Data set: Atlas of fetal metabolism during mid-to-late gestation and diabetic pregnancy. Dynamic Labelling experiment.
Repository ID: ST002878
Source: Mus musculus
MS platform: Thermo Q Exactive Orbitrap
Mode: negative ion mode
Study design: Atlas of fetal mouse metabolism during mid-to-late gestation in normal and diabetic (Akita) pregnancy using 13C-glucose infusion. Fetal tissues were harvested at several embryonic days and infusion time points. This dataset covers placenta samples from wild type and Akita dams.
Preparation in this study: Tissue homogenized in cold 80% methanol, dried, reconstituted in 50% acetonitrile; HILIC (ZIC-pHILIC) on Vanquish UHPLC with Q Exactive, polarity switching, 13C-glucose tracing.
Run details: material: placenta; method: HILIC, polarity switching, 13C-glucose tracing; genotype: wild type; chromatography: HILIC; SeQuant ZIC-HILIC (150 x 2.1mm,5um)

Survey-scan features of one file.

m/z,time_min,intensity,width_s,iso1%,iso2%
160.0235,9.20,1.5e4,34,-,-
298.0225,9.25,1.4e5,17,-,-
226.0377,9.25,1.1e5,17,-,-
336.9983,9.25,8.1e4,20,-,-
356.9977,9.25,6.5e4,20,-,-
254.0329,9.25,5.6e4,17,-,-
787.9963,9.25,4.8e4,14,-,-
809.9787,9.25,4.5e4,17,-,-
519.0498,9.25,4.3e4,14,-,-
414.9753,9.25,3.4e4,14,-,-
254.9121,9.25,3.2e4,17,-,-
149.9849,9.25,3.0e4,17,-,-
180.5203,9.25,3.0e4,17,-,-
312.8898,9.25,2.4e4,14,-,-
148.9510,9.25,2.0e4,767,-,-
166.0165,9.25,1.9e4,14,-,-
332.1086,9.25,1.7e4,14,-,-
199.0055,9.25,1.6e4,98,-,-
424.9751,9.31,1.6e5,24,11,-
571.9315,9.31,1.5e5,20,13,-
625.9445,9.31,1.4e5,20,13,-
346.0541,9.31,1.3e5,27,-,-
139.0054,9.31,1.2e5,105,-,-
647.9263,9.31,1.2e5,20,-,-
158.9233,9.31,9.7e4,20,-,-
291.0822,9.31,9.4e4,20,-,-
480.9698,9.31,9.1e4,13,-,-
329.0198,9.31,9.0e4,20,33,-
349.0524,9.31,8.3e4,24,-,-
669.9082,9.31,7.8e4,20,-,-
543.9416,9.31,4.9e4,17,-,-
297.0691,9.31,4.3e4,17,-,-
565.9531,9.31,4.2e4,13,-,-
316.0329,9.31,3.9e4,17,-,-
691.8903,9.31,3.4e4,17,-,-
252.9230,9.31,3.4e4,61,-,-
265.1468,9.31,3.4e4,125,-,-
126.4973,9.31,3.4e4,17,-,-
560.9405,9.31,3.2e4,13,-,-
195.0066,9.31,2.8e4,17,-,-
565.9235,9.31,2.8e4,20,-,-
158.9180,9.31,2.6e4,13,-,-
609.9282,9.31,2.4e4,13,-,-
564.0600,9.31,2.2e4,13,-,-
257.0768,9.31,2.2e4,13,-,-
136.9898,9.31,2.1e4,71,-,-
297.0812,9.31,2.0e4,13,-,-
717.0730,9.31,2.0e4,13,-,-
196.8933,9.31,2.0e4,13,-,-
215.0547,9.31,2.0e4,78,-,-
668.9874,9.31,1.9e4,30,-,-
690.9686,9.31,1.6e4,13,-,-
72.0076,9.31,1.5e4,54,-,-
544.9327,9.31,1.3e4,13,-,-
172.9911,9.31,1.2e4,41,-,-
271.9989,9.37,1.0e5,17,-,-
308.9770,9.37,7.6e4,17,-,-
605.1907,9.37,7.0e4,57,-,-
204.9975,9.37,6.2e4,20,-,-
593.9129,9.37,6.1e4,24,-,-
538.9582,9.37,6.0e4,13,-,-
168.9796,9.37,5.7e4,27,-,-
210.9999,9.37,5.4e4,20,-,-
359.9874,9.37,4.5e4,17,-,-
243.0610,9.37,4.3e4,17,-,-
118.9970,9.37,4.2e4,27,-,-
468.9384,9.37,3.1e4,17,-,-
739.0553,9.37,2.8e4,17,-,-
656.5688,9.37,2.5e4,14,-,-
598.9392,9.37,2.4e4,13,-,-
94.9759,9.37,1.7e4,74,-,-
262.9619,9.42,1.2e5,17,-,-
261.0717,9.42,6.2e4,17,-,-
763.1867,9.42,5.8e4,27,27,-
446.9569,9.42,5.6e4,20,-,-
587.1804,9.42,5.2e4,27,-,-
991.4863,9.42,3.4e4,24,-,-
991.6870,9.42,3.3e4,20,-,-
74.0251,9.42,2.2e4,17,-,-
326.1862,9.42,2.1e4,135,-,-
131.0346,9.42,1.6e4,81,-,-
288.1303,9.42,1.5e4,13,-,-
166.0440,9.42,1.2e4,17,-,-
687.1935,9.48,1.4e5,24,30,-
73.9136,9.48,9.4e4,24,-,-
567.1514,9.48,7.4e4,24,-,-
545.1698,9.48,5.9e4,24,-,-
589.1334,9.48,4.8e4,24,-,-
288.0826,9.48,4.4e4,20,-,-
73.9125,9.48,2.8e4,27,-,-
825.9037,9.48,2.3e4,20,131,-
826.0709,9.48,2.3e4,21,-,-
304.0773,9.48,2.3e4,14,-,-
807.1515,9.48,2.0e4,20,-,-
991.8881,9.48,1.9e4,17,-,-
162.9590,9.54,1.3e5,44,-,-
274.1398,9.54,8.7e4,17,-,-
338.0649,9.54,6.6e4,20,-,-
620.0174,9.54,6.2e4,17,-,-
113.0228,9.54,6.1e4,24,-,-
258.9908,9.54,5.4e4,20,-,-
206.9485,9.54,5.0e4,47,-,-
204.9119,9.54,4.3e4,51,-,-
264.9072,9.54,3.9e4,47,-,-
991.2851,9.54,3.2e4,17,-,-
310.0070,9.54,3.2e4,14,-,-
216.9329,9.54,2.9e4,14,-,-
785.1698,9.54,2.5e4,24,-,-
709.1756,9.54,2.4e4,17,-,-
793.1580,9.54,2.2e4,17,-,-
267.9568,9.54,1.9e4,14,-,-
310.8764,9.54,1.9e4,14,-,-
150.0157,9.54,1.8e4,13,-,-
826.4048,9.54,1.7e4,20,-,-
377.9811,9.54,1.7e4,30,-,-
233.9982,9.54,1.5e4,13,-,-
187.0601,9.54,1.2e4,14,-,-
294.1779,9.54,1.0e4,17,-,-
188.9378,9.59,1.2e5,51,-,-
232.9234,9.59,8.4e4,17,-,-
294.9023,9.59,6.1e4,21,-,-
334.8947,9.59,4.9e4,24,-,-
268.9410,9.59,4.1e4,21,-,-
173.9559,9.59,3.5e4,17,-,-
244.9046,9.59,2.9e4,44,-,-
868.2906,9.59,2.4e4,40,-,-
400.8662,9.59,2.3e4,24,-,-
312.9129,9.59,2.2e4,40,-,-
277.9235,9.59,2.2e4,37,-,-
189.0759,9.59,1.8e4,64,-,-
237.9308,9.59,1.5e4,14,-,-
206.9662,9.65,1.5e5,24,-,-
228.9483,9.65,6.7e4,17,-,-
337.0428,9.65,2.8e4,13,-,-
767.2423,9.65,2.7e4,37,-,-
247.0560,9.65,2.2e4,17,-,-
134.9715,9.65,1.5e4,17,-,-
210.9709,9.71,1.5e5,24,-,-
236.0221,9.71,1.1e5,20,-,-
313.0027,9.71,8.1e4,30,-,-
270.9380,9.71,8.1e4,14,-,-
105.0178,9.71,7.3e4,27,-,-
204.9976,9.71,7.2e4,17,-,-
287.9522,9.71,5.9e4,14,-,-
138.9859,9.71,5.5e4,24,-,-
304.9340,9.71,4.8e4,17,-,-
390.9797,9.71,4.1e4,20,-,-
209.9745,9.71,3.8e4,24,-,-
366.9251,9.71,3.8e4,10,-,-
322.0430,9.71,3.2e4,13,-,-
116.9813,9.71,3.0e4,24,-,-
289.9482,9.71,2.9e4,10,-,-
192.9602,9.71,2.1e4,17,-,-
366.9350,9.76,1.3e5,14,-,-
194.9354,9.76,1.1e5,20,-,-
98.9627,9.76,9.9e4,24,-,-
829.0598,9.76,7.7e4,16,-,-
96.9618,9.76,6.9e4,16,-,-
851.0414,9.76,5.9e4,16,-,-
287.9618,9.76,5.3e4,13,-,-
340.9386,9.76,4.4e4,17,-,-
254.9900,9.76,4.2e4,20,-,-
78.7912,9.76,3.5e4,13,-,-
294.0343,9.76,3.5e4,20,-,-
478.0853,9.76,3.5e4,17,-,-
244.9512,9.76,3.4e4,20,-,-
297.0814,9.76,3.3e4,16,-,-
665.0648,9.76,2.4e4,13,-,-
332.0293,9.76,1.8e4,14,-,-
184.0601,9.76,1.4e4,71,-,-
351.0553,9.82,1.3e5,17,-,-
158.0806,9.82,1.2e5,20,-,-
275.0873,9.82,1.2e5,13,-,-
138.9691,9.82,1.1e5,16,-,-
296.0623,9.82,9.1e4,16,-,-
70.3482,9.82,7.5e4,13,-,-
649.0972,9.82,6.8e4,16,-,-
318.0929,9.82,5.6e4,16,-,-
699.0703,9.82,5.4e4,16,-,-
152.7867,9.82,5.2e4,13,-,-
797.0382,9.82,5.0e4,16,-,-
254.0771,9.82,5.0e4,13,-,-
96.9547,9.82,3.6e4,17,-,-
610.0538,9.82,3.6e4,17,-,-
704.0887,9.82,3.6e4,13,-,-
143.0446,9.82,3.4e4,16,-,-
822.2288,9.82,3.2e4,13,-,-
152.5330,9.82,3.1e4,13,-,-
482.2599,9.82,3.1e4,13,-,-
217.0817,9.82,2.6e4,13,-,-
144.0650,9.82,1.7e4,48,-,-
144.1095,9.82,1.4e4,518,-,-
277.1832,9.82,1.2e4,51,-,-
229.0705,9.82,1.1e4,37,-,-
319.5651,9.87,1.4e5,17,23,-
775.0561,9.87,1.0e5,16,32,-
667.0617,9.87,8.4e4,16,43,51
202.0707,9.87,8.4e4,20,-,-
291.0821,9.87,7.9e4,20,-,-
228.0500,9.87,6.5e4,20,-,-
162.9562,9.87,5.5e4,20,-,-
849.2458,9.87,3.7e4,26,-,-
819.0197,9.87,3.1e4,20,-,-
398.0143,9.87,2.8e4,16,-,-
326.0418,9.87,2.7e4,24,-,-
269.2474,9.87,1.7e4,718,-,-
343.0634,9.87,1.5e4,57,-,-
135.0547,9.87,1.2e4,51,-,-
387.0335,9.93,1.7e5,10,-,-
97.9579,9.93,8.5e4,24,-,-
238.8901,9.93,8.3e4,13,-,-
925.2321,9.93,7.8e4,17,-,-
395.0859,9.93,7.5e4,16,-,-
308.0467,9.93,5.6e4,24,-,-
243.0611,9.93,5.5e4,16,-,-
253.9130,9.93,4.5e4,16,-,-
300.8645,9.93,4.0e4,20,-,-
380.0137,9.93,3.8e4,20,-,-
348.9001,9.93,3.5e4,20,-,-
276.5570,9.93,3.3e4,13,-,-
465.9802,9.93,3.2e4,16,-,-
120.9362,9.93,3.1e4,24,-,-
134.9144,9.93,3.0e4,24,-,-
286.0026,9.93,2.8e4,24,-,-
91.9199,9.93,2.7e4,20,-,-
476.0692,9.93,2.6e4,16,-,-
895.0064,9.93,2.4e4,16,-,-
122.0340,9.93,1.8e4,61,-,-
662.1202,9.93,1.7e4,13,-,-
297.2421,9.93,1.4e4,358,-,-
224.9050,9.98,1.8e5,30,-,-
247.0560,9.98,1.4e5,13,-,-
260.8722,9.98,1.4e5,10,-,-
229.0453,9.98,1.1e5,17,-,-
166.9735,9.98,7.8e4,48,-,-
264.8979,9.98,7.2e4,13,-,-
205.0339,9.98,6.8e4,20,-,-
273.0371,9.98,5.2e4,17,-,-
175.9971,9.98,5.2e4,17,-,-
216.9174,9.98,4.2e4,24,-,-
238.8995,9.98,4.0e4,30,-,-
330.8692,9.98,3.5e4,27,-,-
336.8672,9.98,2.7e4,27,-,-
240.8791,9.98,2.3e4,24,-,-
307.9845,9.98,2.2e4,24,-,-
300.8739,9.98,2.1e4,24,-,-
132.9218,10.04,3.4e4,388,-,-
374.9847,10.04,3.1e4,17,-,-
403.5537,10.04,1.5e4,13,-,-
173.9560,10.09,5.7e4,27,15,-
155.9453,10.09,4.2e4,27,-,-
174.9532,10.09,4.0e4,24,-,-
929.2956,10.09,3.7e4,37,-,-
173.1281,10.09,1.9e4,14,-,-
307.9493,10.09,1.0e4,17,-,-
280.8809,10.09,1.0e4,17,-,-
216.9271,10.09,9.5e3,13,-,-
549.9500,10.09,8.8e3,17,-,-
307.1500,10.09,8.7e3,17,-,-
224.9145,10.15,8.0e4,41,-,-
264.9072,10.15,4.1e4,44,-,-
304.8995,10.15,3.7e4,31,-,-
196.0272,10.15,3.4e4,17,-,-
198.9350,10.15,3.0e4,41,-,-
156.9426,10.15,2.4e4,24,-,-
238.9277,10.15,1.6e4,163,-,-
416.8401,10.15,1.6e4,31,-,-
343.8950,10.15,1.5e4,27,-,-
440.8585,10.15,1.4e4,27,-,-
272.0175,10.15,1.4e4,27,-,-
240.8883,10.15,1.2e4,34,-,-
167.9428,10.15,1.2e4,31,-,-
142.9971,10.15,1.1e4,13,-,-
300.8835,10.15,1.1e4,13,-,-
347.9860,10.15,1.0e4,34,-,-
483.9447,10.15,1.0e4,13,-,-
236.9201,10.15,9.5e3,20,-,-
426.8579,10.15,7.5e3,24,-,-
232.9234,10.21,1.3e5,31,-,-
336.0146,10.21,1.2e5,20,-,-
463.9645,10.21,8.8e4,17,-,-
166.0164,10.21,2.5e4,20,-,-
357.9964,10.21,2.1e4,14,-,-
233.9228,10.21,2.1e4,24,-,-
94.9820,10.21,1.5e4,24,-,-
234.9202,10.21,1.3e4,20,-,-
286.8891,10.21,1.2e4,34,-,-
258.9023,10.21,1.1e4,24,-,-
156.9504,10.21,1.1e4,17,-,-
146.9859,10.21,1.0e4,24,-,-
151.0497,10.21,7.1e3,13,-,-
275.0163,10.26,9.9e4,20,-,-
625.1835,10.26,4.7e4,14,-,-
286.9108,10.26,2.3e4,24,-,-
775.9770,10.26,1.2e4,14,-,-
352.0187,10.26,9.8e3,21,-,-
989.3162,10.33,9.8e4,24,39,15
648.0310,10.33,9.3e4,21,20,-
302.0318,10.33,8.5e4,21,27,-
293.0438,10.33,7.4e4,17,-,-
670.0128,10.33,4.9e4,17,-,-
208.9332,10.33,4.8e4,27,-,-
220.5035,10.33,4.6e4,21,-,-
691.9949,10.33,2.4e4,17,-,-
210.9302,10.33,2.4e4,24,-,-
114.9347,10.33,2.0e4,213,-,-
221.1534,10.33,1.1e4,31,-,-
386.1806,10.33,8.2e3,20,-,-
290.9665,10.38,1.4e5,17,-,-
362.0492,10.38,9.1e4,20,-,-
463.9966,10.38,9.1e4,20,-,-
485.9795,10.38,4.7e4,20,-,-
192.9100,10.38,3.3e4,24,-,-
507.9605,10.38,2.6e4,17,-,-
196.9018,10.38,1.9e4,21,-,-
252.9231,10.38,1.5e4,14,-,-
854.1268,10.38,1.2e4,14,-,-
116.9813,10.38,1.1e4,14,-,-
138.0657,10.38,9.1e3,24,-,-
123.0184,10.38,8.6e3,24,-,-
548.9044,10.44,1.2e5,17,-,-
323.0271,10.44,6.6e4,17,-,-
210.9999,10.44,6.1e4,21,-,-
570.8864,10.44,6.1e4,17,-,-
158.9234,10.44,3.2e4,21,-,-
189.0392,10.44,2.9e4,14,-,-
308.9770,10.44,2.9e4,20,-,-
312.9483,10.44,2.8e4,14,-,-
624.8999,10.44,2.6e4,14,-,-
646.8814,10.44,2.6e4,14,-,-
520.9142,10.44,2.0e4,14,-,-
602.9184,10.44,1.9e4,14,-,-
246.8968,10.44,1.3e4,31,-,-
537.1410,10.44,1.2e4,17,-,-
368.0209,10.44,1.1e4,14,-,-
548.1327,10.44,1.1e4,17,-,-
291.1988,10.44,9.5e3,31,-,-
304.0596,10.50,6.1e4,24,-,-
234.8708,10.50,3.5e4,47,-,-
236.8690,10.50,2.0e4,14,-,-
356.3854,10.55,1.7e5,17,37,-
162.8918,10.55,6.2e4,17,-,-
160.8910,10.55,4.8e4,20,-,-
156.8932,10.55,3.8e4,37,-,-
159.8922,10.55,3.8e4,17,-,-
161.8924,10.55,2.9e4,30,-,-
164.8938,10.55,2.9e4,37,-,-
621.0346,10.55,2.8e4,14,-,-
158.8914,10.55,2.3e4,17,-,-
191.0006,10.55,2.1e4,17,-,-
545.1696,10.55,2.0e4,24,-,-
114.9566,10.55,1.3e4,680,-,-
219.9385,10.55,1.2e4,444,-,-
145.9819,10.55,1.0e4,132,-,-
169.1219,10.55,8.5e3,50,-,-
169.0101,10.61,7.5e4,20,-,-
191.0064,10.61,6.7e4,23,-,-
380.9388,10.61,5.3e4,20,-,-
546.0725,10.61,5.1e4,17,-,-
191.0322,10.61,3.9e4,20,-,-
371.9723,10.61,3.0e4,20,-,-
672.1100,10.61,2.2e4,17,-,-
190.9927,10.61,2.2e4,17,-,-
402.0432,10.61,1.8e4,17,-,-
270.9593,10.61,1.8e4,13,-,-
389.9387,10.61,1.5e4,13,-,-
599.0943,10.61,1.5e4,34,-,-
192.9716,10.61,1.4e4,13,-,-
396.9122,10.61,1.3e4,13,-,-
155.1061,10.61,1.2e4,641,-,-
150.0003,10.61,1.1e4,132,-,-
405.0266,10.66,1.7e5,17,-,-
293.9958,10.66,1.7e5,20,-,-
147.0282,10.66,1.7e5,23,-,-
427.0083,10.66,1.4e5,17,-,-
402.0089,10.66,1.4e5,20,-,-
217.0147,10.66,1.3e5,20,-,-
372.9688,10.66,1.3e5,20,-,-
340.9460,10.66,1.2e5,20,-,-
274.9750,10.66,1.0e5,20,-,-
448.9902,10.66,9.8e4,17,-,-
230.9848,10.66,9.6e4,20,-,-
503.9567,10.66,9.2e4,20,-,-
130.9970,10.66,8.7e4,20,-,-
154.9970,10.66,6.1e4,30,-,-
134.8930,10.66,5.8e4,40,-,-
470.9717,10.66,5.6e4,13,-,-
332.9587,10.66,5.5e4,20,-,-
492.9538,10.66,4.8e4,17,-,-
525.9383,10.66,4.3e4,17,-,-
148.9816,10.66,4.2e4,20,-,-
354.9406,10.66,4.0e4,20,-,-
216.0180,10.66,3.6e4,20,-,-
446.9099,10.66,3.5e4,20,-,-
250.9562,10.66,3.4e4,17,-,-
376.9225,10.66,3.4e4,23,-,-
310.9771,10.66,3.3e4,17,-,-
150.9995,10.66,3.2e4,17,-,-
424.0873,10.66,3.1e4,20,-,-
228.9740,10.66,2.6e4,17,-,-
